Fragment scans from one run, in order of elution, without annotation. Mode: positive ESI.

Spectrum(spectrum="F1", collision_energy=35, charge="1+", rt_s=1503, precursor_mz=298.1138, mz_array=[151.9242,152.9885,165.9553,167.0073,249.1388,250.1471,253.0310,258.1762,270.2448,280.1367,281.1170], intensity_array=[883,1000,60,70,115,99,33,23,21,22,127])

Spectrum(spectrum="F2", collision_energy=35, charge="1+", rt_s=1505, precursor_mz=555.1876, mz_array=[289.1281,390.3250,457.2834,498.5703,506.9371,518.1115,518.9656,524.8538,526.8403,537.0247,544.0336], intensity_array=[1000,197,188,318,675,154,928,166,688,535,527])

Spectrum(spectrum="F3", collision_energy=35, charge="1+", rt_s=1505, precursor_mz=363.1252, mz_array=[137.1110,171.1241,189.1354,198.1351,215.2062,260.2536,263.1630,289.2068,325.0333,327.9955,336.3024,344.4236,345.3459,352.9728], intensity_array=[83,49,64,52,83,34,342,1000,49,26,36,46,122,49])

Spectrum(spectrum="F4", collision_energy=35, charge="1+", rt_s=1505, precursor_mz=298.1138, mz_array=[151.9835,152.9441,155.0743,165.9782,167.0721,249.0916,250.1746,253.1664,258.0124,270.1682,281.1460], intensity_array=[989,1000,21,35,45,115,115,47,48,30,122])

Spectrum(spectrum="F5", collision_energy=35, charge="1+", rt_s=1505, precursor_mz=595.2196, mz_array=[298.0350,433.0802,450.6738,505.3404,521.4561,535.6487,539.6679,547.0329,548.7349,555.6761,559.0780,562.6426,567.3079,573.6923,576.6431,577.3920,582.3010,585.6684], intensity_array=[486,564,219,305,177,153,155,370,172,414,892,1000,141,269,471,155,549,931])

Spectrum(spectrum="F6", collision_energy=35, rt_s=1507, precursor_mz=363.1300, mz_array=[171.0625,189.0028,215.0223,229.1257,236.9459,257.0765,263.2413,271.0455,275.0855,289.1035,290.1951,317.3422,321.7216,324.0044,331.3250,344.2267,345.2092,354.2394], intensity_array=[286,64,236,104,70,48,651,49,47,1000,120,105,119,87,41,45,414,122])

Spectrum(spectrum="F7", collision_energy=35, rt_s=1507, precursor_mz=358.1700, mz_array=[293.8933,295.8585,312.0791,316.8413,323.1942,329.7551,330.3823,339.2773,340.3862,341.0022,346.3513,347.0526,349.3866,352.3585], intensity_array=[36,31,128,119,852,88,32,39,313,1000,52,44,52,52])

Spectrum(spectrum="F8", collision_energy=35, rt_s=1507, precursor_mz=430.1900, mz_array=[146.0589,162.9554,163.9061,187.0617,204.9685,208.7864,268.2017,298.2552,323.1289,336.8124,349.1016,367.1375,377.3495,392.8210,394.8423,412.3173,416.8012,418.2066], intensity_array=[59,107,77,1000,679,141,96,218,186,59,332,58,146,76,491,246,83,162])

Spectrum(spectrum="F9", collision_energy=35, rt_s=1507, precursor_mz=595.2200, mz_array=[270.9998,297.9661,433.1619,438.8518,449.2722,470.5533,481.3793,528.0316,540.9719,549.2827,550.5649,559.1474,566.7427,569.0070,573.4897,576.7343,577.3718,586.9586], intensity_array=[122,1000,342,127,199,75,183,385,80,69,129,144,99,370,322,174,985,85])

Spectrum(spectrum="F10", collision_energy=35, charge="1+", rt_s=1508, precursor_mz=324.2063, mz_array=[268.1498], intensity_array=[1000])

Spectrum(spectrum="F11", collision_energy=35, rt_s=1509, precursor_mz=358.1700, mz_array=[128.9410,251.1260,270.9435,280.2085,319.9232,323.0934,327.0347,335.3108,340.2876,341.0829,349.1004,349.7343], intensity_array=[22,44,37,27,35,1000,63,75,207,963,422,58])

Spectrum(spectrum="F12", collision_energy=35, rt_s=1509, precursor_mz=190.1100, mz_array=[143.9762,171.9095], intensity_array=[1000,20])

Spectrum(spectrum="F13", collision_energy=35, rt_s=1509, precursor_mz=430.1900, mz_array=[162.9268,187.0706,204.8895,253.2714,291.0252,298.1652,331.3234,340.8095,348.9984,367.2534,394.6665,395.4031,404.0830,412.1614,413.0043,418.0497,420.8753,424.0748], intensity_array=[229,1000,522,124,115,314,190,94,423,80,800,112,71,345,159,95,299,118])

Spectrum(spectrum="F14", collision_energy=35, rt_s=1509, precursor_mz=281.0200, mz_array=[132.0662,162.9790,183.0246,196.9942,221.0615,223.2115,227.1631,235.0303,239.9197,249.0969,251.0813,253.1176,261.0642,262.1833,263.0494,263.7657,264.9983,272.1845], intensity_array=[43,46,55,42,73,89,46,275,1000,68,87,48,68,153,647,32,229,74])

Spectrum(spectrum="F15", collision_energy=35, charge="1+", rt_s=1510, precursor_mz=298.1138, mz_array=[151.9438,165.9742,249.0017], intensity_array=[1000,28,35])

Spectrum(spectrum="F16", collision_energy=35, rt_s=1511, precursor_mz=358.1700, mz_array=[244.2694,271.0480,298.1814,301.7050,312.0611,317.1155,323.0912,327.1006,329.0368,330.1411,339.9276,341.1190,344.8493,346.7218,349.1213,350.9840], intensity_array=[33,24,41,21,109,26,1000,51,54,76,142,682,28,22,64,49])

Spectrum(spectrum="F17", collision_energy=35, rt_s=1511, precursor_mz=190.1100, mz_array=[143.9923], intensity_array=[1000])

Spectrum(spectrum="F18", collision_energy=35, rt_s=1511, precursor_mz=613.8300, mz_array=[271.2224,331.2096,405.8538,409.9645,451.6889,457.8892,522.3208,541.9583,561.3869,567.1476,576.0511,577.7078,579.4540,595.4451,596.2400,597.3508,598.0106,604.2178], intensity_array=[97,141,234,208,160,115,103,91,172,213,227,1000,222,317,174,561,155,685])

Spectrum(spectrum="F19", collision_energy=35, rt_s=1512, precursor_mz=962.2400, mz_array=[566.4017], intensity_array=[1000])

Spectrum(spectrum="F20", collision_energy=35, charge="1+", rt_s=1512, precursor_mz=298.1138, mz_array=[151.9361,249.1083], intensity_array=[1000,38])

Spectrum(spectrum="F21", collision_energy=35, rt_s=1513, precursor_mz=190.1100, mz_array=[144.0973], intensity_array=[1000])

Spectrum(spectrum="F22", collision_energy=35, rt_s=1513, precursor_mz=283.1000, mz_array=[94.9351,135.1246,136.0882,137.0607,150.0433,151.0607,156.9577,176.9839,184.9412,225.1262,228.9643,237.1693,241.9487,247.2606,253.0567,254.9437,265.1820,268.3192], intensity_array=[44,58,147,1000,373,385,30,30,27,51,41,32,449,189,33,44,916,42])

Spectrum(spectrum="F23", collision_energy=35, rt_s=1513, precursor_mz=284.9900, mz_array=[152.0001,222.8996,244.0173,261.2466,261.9272,266.0759,267.1420], intensity_array=[45,21,1000,32,36,27,53])

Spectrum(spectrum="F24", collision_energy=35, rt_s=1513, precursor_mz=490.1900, mz_array=[310.1588,444.0757,454.2951,472.1903,475.4781,478.8991,481.0176,482.4614], intensity_array=[43,27,29,1000,21,26,23,21])

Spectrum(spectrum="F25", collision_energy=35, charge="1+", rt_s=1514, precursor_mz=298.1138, mz_array=[151.9459,165.9956,249.0801,279.3382], intensity_array=[1000,21,51,24])

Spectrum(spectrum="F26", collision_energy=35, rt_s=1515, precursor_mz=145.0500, mz_array=[98.8819,126.9403], intensity_array=[306,1000])

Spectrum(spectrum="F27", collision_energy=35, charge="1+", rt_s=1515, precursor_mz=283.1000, mz_array=[94.9444,109.0639,135.1373,136.9662,150.0543,151.1165,156.8796,165.0644,181.1072,192.0866,223.0805,237.0060,242.0204,247.2453,248.1591,265.1930,266.1602,266.9892], intensity_array=[48,50,100,1000,455,243,50,40,35,25,35,37,471,141,24,845,89,27])

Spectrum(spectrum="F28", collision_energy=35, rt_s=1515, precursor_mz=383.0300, mz_array=[139.9207,175.1275,221.1986,233.8060,238.2178,270.0172,293.1864,301.9320,346.3568,349.8777,364.4344,365.0835,371.8965,373.7854], intensity_array=[141,53,246,134,97,67,274,326,129,59,82,1000,67,117])

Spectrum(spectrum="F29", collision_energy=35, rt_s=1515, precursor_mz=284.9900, mz_array=[243.9919,261.7549,266.8923], intensity_array=[1000,69,29])

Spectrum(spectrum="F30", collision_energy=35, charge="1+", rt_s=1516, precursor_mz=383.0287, mz_array=[211.0634,220.8425,250.0387,252.9602,294.9303,301.1456,323.9791,336.8920,338.0616,342.0644,346.0108,347.1885,356.9059,364.2637,365.3060,369.2677,373.7168,377.1149], intensity_array=[76,46,33,124,244,44,43,259,41,720,110,107,254,531,1000,690,172,215])

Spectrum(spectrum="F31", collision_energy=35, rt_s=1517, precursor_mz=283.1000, mz_array=[135.9995,136.9490,149.0022,150.1219,151.0460,163.1595,176.9430,205.0830,213.2170,223.2781,237.9630,241.8656,247.1261,255.0240,265.0405,266.3245,271.3176,273.7238], intensity_array=[94,1000,35,217,127,35,34,26,45,23,23,346,340,68,522,26,22,90])

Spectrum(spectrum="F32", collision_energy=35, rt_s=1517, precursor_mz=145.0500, mz_array=[98.9197,126.9050], intensity_array=[294,1000])

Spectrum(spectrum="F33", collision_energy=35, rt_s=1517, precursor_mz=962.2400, mz_array=[871.6895,943.8061], intensity_array=[1000,436])

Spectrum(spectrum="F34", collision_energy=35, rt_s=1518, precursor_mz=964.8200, mz_array=[606.4252,812.4092,946.7654,950.2774], intensity_array=[374,410,980,1000])

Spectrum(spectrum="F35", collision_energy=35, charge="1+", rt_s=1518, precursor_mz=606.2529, mz_array=[246.0667,343.3207,357.1229,361.1572,374.2776,445.1237,452.4651,456.0696,473.1841,588.1440,589.1702], intensity_array=[36,33,37,59,333,48,21,60,1000,83,91])

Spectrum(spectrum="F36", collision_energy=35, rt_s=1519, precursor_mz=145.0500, mz_array=[98.9389,126.8764], intensity_array=[327,1000])

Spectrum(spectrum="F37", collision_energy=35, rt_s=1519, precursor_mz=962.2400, mz_array=[741.1878,942.5115], intensity_array=[354,1000])

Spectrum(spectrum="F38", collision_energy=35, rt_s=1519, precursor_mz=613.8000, mz_array=[327.2457,329.1802,424.5037,438.0569,441.3358,468.9178,480.6768,488.7508,499.0582,523.8680,532.4663,556.5113,569.8355,584.8973], intensity_array=[902,536,315,536,191,277,309,129,362,671,788,1000,788,120])

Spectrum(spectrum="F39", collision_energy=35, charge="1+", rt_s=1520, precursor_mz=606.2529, mz_array=[228.2643,356.3765,361.0319,374.2014,375.3018,473.2219,474.2852,532.1431,561.2585,571.3907,580.4724,588.3992,589.2840,591.9930,593.8171,594.6491,598.2806,599.3790], intensity_array=[35,37,84,440,117,1000,371,30,28,46,45,34,90,31,58,56,49,45])

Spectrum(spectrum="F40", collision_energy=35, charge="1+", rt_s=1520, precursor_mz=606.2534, mz_array=[246.1378,344.1606,357.2322,361.1235,374.2253,379.9215,456.1034,473.1443,570.2858,571.3088,587.8542,589.3560,593.9449,595.2062], intensity_array=[48,32,44,43,221,29,76,1000,23,25,27,77,70,28])

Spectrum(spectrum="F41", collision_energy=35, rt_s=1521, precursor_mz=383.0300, mz_array=[195.0771,220.0864,221.1046,245.8391,266.1642,284.8102,291.0842,293.1542,322.1916,324.1835,325.2126,337.7817,341.9198,346.3735,347.2628,362.7278,364.3908,365.2011], intensity_array=[90,94,285,77,78,73,177,97,98,144,84,176,145,491,71,157,545,1000])

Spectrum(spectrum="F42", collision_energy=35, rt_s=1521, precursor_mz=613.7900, mz_array=[448.8672,487.2330,498.2290,507.1680,513.1808,515.9114,520.4324,527.0632,549.2603,551.4210,567.0920,570.0388,579.3509,595.0834,596.0675,601.1108,602.6773,605.3537], intensity_array=[473,242,459,265,206,354,220,276,386,200,215,226,836,259,205,1000,278,350])

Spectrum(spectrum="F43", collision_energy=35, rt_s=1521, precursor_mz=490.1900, mz_array=[310.1440,368.9315,454.2257,457.6904,472.2236,480.5615], intensity_array=[101,47,36,21,1000,21])

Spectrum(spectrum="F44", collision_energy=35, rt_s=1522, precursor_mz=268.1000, mz_array=[136.0171,151.9646,250.1067,253.9216], intensity_array=[1000,34,95,37])

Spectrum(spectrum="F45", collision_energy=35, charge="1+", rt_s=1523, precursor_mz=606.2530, mz_array=[246.0771,343.2067,357.1498,361.1973,374.1331,445.2741,456.1236,473.2583,571.2693,588.5872,589.4290,594.4830], intensity_array=[40,31,29,57,268,46,48,1000,41,65,45,22])

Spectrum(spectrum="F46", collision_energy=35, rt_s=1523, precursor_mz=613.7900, mz_array=[292.9349,325.1175,356.1159,405.3574,448.4764,450.8492,493.8623,523.1763,525.1489,531.4700,540.6467,551.1721,559.1476,569.8692,577.4534,581.2148,595.4893,596.4470], intensity_array=[146,455,107,146,334,186,461,344,883,112,944,538,170,95,382,419,1000,438])

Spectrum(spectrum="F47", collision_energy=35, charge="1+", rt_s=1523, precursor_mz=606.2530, mz_array=[305.2346,325.2082,343.1621,361.0908,374.2480,375.1647,429.2129,435.7248,445.0887,457.1068,473.2301,474.2330,574.8980,588.3026,589.4422,594.2473,594.8931,598.6118], intensity_array=[58,68,47,68,310,109,30,44,29,47,1000,341,36,39,113,46,26,84])

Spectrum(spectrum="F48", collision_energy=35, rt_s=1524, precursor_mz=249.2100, mz_array=[116.8746,135.0013,149.0999,172.9045,175.0809,202.9631,208.0193,225.2577,230.8620,231.9335], intensity_array=[74,29,66,1000,49,67,39,38,283,33])

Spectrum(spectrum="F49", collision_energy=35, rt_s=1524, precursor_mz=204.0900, mz_array=[84.0122,107.0296,109.9732,113.9424,125.9730,127.0231,137.8800,143.9842,144.9652,156.0029,158.0845,162.9911,167.9843,176.1355,180.8210,186.0031,187.0379], intensity_array=[42,26,38,402,374,28,333,464,70,113,366,428,1000,24,159,676,173])

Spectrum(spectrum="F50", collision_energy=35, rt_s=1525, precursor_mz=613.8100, mz_array=[290.9502,400.9004,440.4518,496.7049,523.2622,548.2567,550.4778,551.6414,552.5142,557.5723,559.5534,568.8181,578.0951,584.0469,595.1879,596.3575,602.4753,605.0674], intensity_array=[162,258,124,444,578,239,536,170,318,493,341,194,169,1000,214,781,130,387])

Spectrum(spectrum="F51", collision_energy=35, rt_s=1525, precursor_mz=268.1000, mz_array=[135.9447,152.0662,250.2033], intensity_array=[1000,45,24])

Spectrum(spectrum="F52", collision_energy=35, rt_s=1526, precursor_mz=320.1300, mz_array=[141.0826,174.1861,194.1575,202.0749,228.0130,232.0524,261.0208,267.1461,268.9536,270.9088,274.0225,288.9709,293.1081,301.9498,302.8868], intensity_array=[1000,98,361,180,110,97,36,64,651,77,51,96,76,344,914])

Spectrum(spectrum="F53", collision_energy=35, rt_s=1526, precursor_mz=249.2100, mz_array=[100.8494,114.8383,116.9442,133.0031,148.8719,159.1170,162.1420,172.8929,174.9165,176.8949,187.0435,191.1891,193.0651,230.9402,232.0530,240.1799,242.9232], intensity_array=[70,318,144,35,73,20,23,1000,83,21,24,29,51,445,111,33,62])

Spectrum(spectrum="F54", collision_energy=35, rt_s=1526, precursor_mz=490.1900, mz_array=[176.9424,310.0831,369.0090,389.2304,412.0891,457.7239,466.3875,472.1758,472.8570,476.9429,480.9418], intensity_array=[30,42,35,46,41,28,26,1000,60,39,45])

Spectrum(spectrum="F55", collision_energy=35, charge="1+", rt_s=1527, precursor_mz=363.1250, mz_array=[230.0396,245.1137,263.1600,264.0832,289.2806,292.1872,307.0242,317.3354,323.1228,327.1368], intensity_array=[64,339,1000,47,48,29,23,48,36,21])

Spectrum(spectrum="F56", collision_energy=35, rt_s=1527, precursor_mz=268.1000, mz_array=[135.9279,152.1569,207.9063,219.0928,250.1402,251.0348,259.2384], intensity_array=[1000,30,34,24,66,24,30])

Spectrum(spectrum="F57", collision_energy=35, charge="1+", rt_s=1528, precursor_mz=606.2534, mz_array=[246.1990,297.2080,305.2298,325.3345,340.2288,343.2925,344.0726,357.2986,361.1819,374.2321,375.3465,462.9983,473.1692,474.2676,536.8574,547.6418,589.2254,590.1765], intensity_array=[44,25,48,28,42,62,33,56,61,450,73,26,1000,407,24,34,101,29])

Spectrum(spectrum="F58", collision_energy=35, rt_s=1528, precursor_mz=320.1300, mz_array=[108.8771,141.0192,173.9800,180.1709,194.1133,222.8323,231.2330,242.9634,260.9214,266.8685,271.0363,275.2260,276.2632,284.2295,288.6807,301.9344,302.8119,311.1046], intensity_array=[92,817,78,187,84,65,258,65,596,488,228,143,106,135,107,512,1000,56])

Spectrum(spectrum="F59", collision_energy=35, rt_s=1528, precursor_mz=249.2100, mz_array=[97.0647,100.8782,114.9146,130.9405,135.1109,148.9267,172.9853,174.8743,193.1950,203.0902,205.0464,213.0596,217.9671,228.8288,231.0502,232.1827,240.7489], intensity_array=[28,25,183,25,46,100,1000,84,33,118,56,31,28,22,362,79,69])

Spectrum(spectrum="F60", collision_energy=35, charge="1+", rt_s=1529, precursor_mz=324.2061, mz_array=[212.0512,268.2030], intensity_array=[31,1000])

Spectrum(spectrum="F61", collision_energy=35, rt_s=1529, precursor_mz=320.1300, mz_array=[108.9781,140.9748,174.0959,180.1446,190.1253,201.8086,206.8858,231.0764,245.9841,266.9874,271.0941,274.2614,284.2948,289.0528,292.7921,302.2662,303.1003,305.8943], intensity_array=[76,777,167,51,60,54,66,82,76,262,106,156,95,75,54,1000,973,84])

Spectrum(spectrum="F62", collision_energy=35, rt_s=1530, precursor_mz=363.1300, mz_array=[188.9593,218.7510,230.2450,245.1108,263.1758,264.3090,273.1556,286.2069,289.0032,292.1959,308.3236,315.0534,317.1453,327.0867,332.4020,345.2406,351.1972,355.1021], intensity_array=[37,28,31,210,1000,89,39,26,104,60,41,29,44,55,30,112,75,89])

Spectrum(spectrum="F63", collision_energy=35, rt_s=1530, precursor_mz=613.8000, mz_array=[361.8533,382.3990,400.1443,411.6931,416.3012,423.0645,425.9029,449.0374,452.3668,508.0777,512.7892,515.5155,537.1677,540.9525,594.7582,595.8265,596.5794,599.2953], intensity_array=[332,1000,123,243,460,882,168,650,218,218,504,287,641,245,409,353,78,597])

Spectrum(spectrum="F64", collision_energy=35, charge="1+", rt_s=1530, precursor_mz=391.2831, mz_array=[148.9744,149.9547,167.0135,167.9914,261.7501,279.0304,279.8984,335.2803,342.8928,347.0967,350.9552,359.0453,362.3905,364.0846,370.3048,374.1713,383.1869,383.8846], intensity_array=[680,318,259,183,106,114,548,635,142,118,377,291,113,241,177,1000,283,107])

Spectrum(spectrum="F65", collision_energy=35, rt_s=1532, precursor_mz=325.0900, mz_array=[212.1291,268.1750,269.1482,307.1760], intensity_array=[25,1000,211,54])

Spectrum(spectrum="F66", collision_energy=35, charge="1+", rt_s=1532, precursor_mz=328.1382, mz_array=[310.1636], intensity_array=[1000])

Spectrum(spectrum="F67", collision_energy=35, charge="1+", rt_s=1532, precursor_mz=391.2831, mz_array=[148.9301,166.9855,231.0992,245.1569,259.1572,261.0823,278.9476,279.9998,331.9764,344.7682,347.1258,347.9942,359.9414,374.1224,375.2479,380.1557,380.7688,383.0475], intensity_array=[538,308,469,245,203,145,1000,802,426,217,398,190,232,818,312,363,337,333])

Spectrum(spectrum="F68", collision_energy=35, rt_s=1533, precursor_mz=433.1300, mz_array=[252.9567,271.0714,276.9645,288.8448,300.8441,309.7522,325.2498,336.9282,382.7361,387.0096,388.3021,389.2142,396.9117,406.3998,414.3361,415.2669,416.4005,424.1445], intensity_array=[124,533,154,583,78,164,101,94,174,101,185,81,252,387,447,688,156,1000])

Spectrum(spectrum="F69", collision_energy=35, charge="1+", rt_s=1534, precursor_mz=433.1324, mz_array=[126.8805,148.0936,200.9787,271.1164,277.1796,288.7375,313.2801,337.2806,359.3594,379.2950,385.9373,409.1497,412.4337,414.2671,415.1224,421.7456,422.9047,424.8983], intensity_array=[223,148,171,544,144,999,148,163,235,255,534,714,498,149,1000,391,152,432])

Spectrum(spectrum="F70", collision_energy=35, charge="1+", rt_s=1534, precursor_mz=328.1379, mz_array=[310.2015], intensity_array=[1000])

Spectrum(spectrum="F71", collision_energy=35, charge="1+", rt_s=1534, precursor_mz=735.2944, mz_array=[372.2416,393.1838,438.2177,456.2521,474.3990,495.3617,513.3384,537.2087,552.2826,566.7653,570.5022,604.4789,630.5349,638.2979,671.0479,687.4343,699.2840,717.3185], intensity_array=[104,150,152,366,154,105,159,220,181,133,238,169,137,226,106,100,528,1000])

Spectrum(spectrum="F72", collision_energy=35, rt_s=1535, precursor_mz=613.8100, mz_array=[315.7601,317.2838,324.9451,477.8140,487.2863,513.2185,532.3251,535.1677,559.4722,562.9171,564.2366,567.1907,578.2968,595.3551,596.3835,598.9935,602.3235,605.0220], intensity_array=[806,249,382,267,268,499,362,918,250,508,396,238,261,482,560,386,578,1000])

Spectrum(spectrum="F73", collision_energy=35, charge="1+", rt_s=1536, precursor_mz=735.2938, mz_array=[343.2812,398.4188,438.2115,474.1611,494.5118,495.4492,501.2981,507.3107,513.2013,534.5156,537.3541,552.3715,570.2877,588.3001,620.2457,648.2277,699.2135,717.3423], intensity_array=[112,297,315,197,106,153,187,91,292,236,164,140,104,127,120,163,273,1000])

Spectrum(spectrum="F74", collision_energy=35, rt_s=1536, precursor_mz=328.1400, mz_array=[292.1649,310.1348], intensity_array=[29,1000])

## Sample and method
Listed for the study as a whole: food metagenome, blank sample
Instrument: LTQ-FT (Thermo Fisher Scientific)
Sample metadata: food: Bread; organism: food metagenome
Study: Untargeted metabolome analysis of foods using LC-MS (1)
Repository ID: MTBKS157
